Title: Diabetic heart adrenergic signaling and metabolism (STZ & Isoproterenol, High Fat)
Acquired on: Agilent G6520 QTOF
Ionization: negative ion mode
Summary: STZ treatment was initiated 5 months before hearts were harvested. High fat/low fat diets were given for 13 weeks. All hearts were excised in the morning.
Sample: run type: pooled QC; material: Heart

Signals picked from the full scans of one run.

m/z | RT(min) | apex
545.993 | 9.03 | 1.3e3
554.120 | 9.03 | 1.2e3
546.989 | 9.03 | 9.3e2
176.030 | 9.05 | 4.7e3
1190.033 | 9.05 | 3.3e3
274.989 | 9.05 | 1.1e3
934.003 | 9.05 | 9.9e2
292.972 | 9.06 | 2.1e3
830.969 | 9.06 | 1.5e3
1112.952 | 9.06 | 1.2e3
420.981 | 9.06 | 1.0e3
818.990 | 9.06 | 1.0e3
134.053 | 9.06 | 9.9e2
74.020 | 9.06 | 8.8e2
1086.999 | 9.08 | 4.6e3
433.958 | 9.08 | 1.9e3
457.975 | 9.08 | 1.7e3
807.963 | 9.08 | 1.4e3
188.082 | 9.08 | 1.2e3
580.949 | 9.10 | 2.8e3
558.969 | 9.10 | 2.7e3
117.050 | 9.10 | 1.0e3
143.966 | 9.10 | 8.9e2
163.991 | 9.11 | 4.2e3
1108.981 | 9.11 | 3.6e3
117.048 | 9.11 | 1.5e3
273.991 | 9.11 | 1.5e3
852.950 | 9.11 | 1.4e3
1105.560 | 9.11 | 1.3e3
960.570 | 9.11 | 9.7e2
275.948 | 9.11 | 9.6e2
1130.963 | 9.13 | 2.6e3
310.982 | 9.13 | 2.3e3
691.979 | 9.13 | 1.9e3
690.987 | 9.13 | 1.4e3
158.073 | 9.13 | 1.4e3
874.935 | 9.13 | 1.1e3
832.547 | 9.13 | 9.6e2
727.943 | 9.15 | 1.8e3
214.133 | 9.15 | 1.6e3
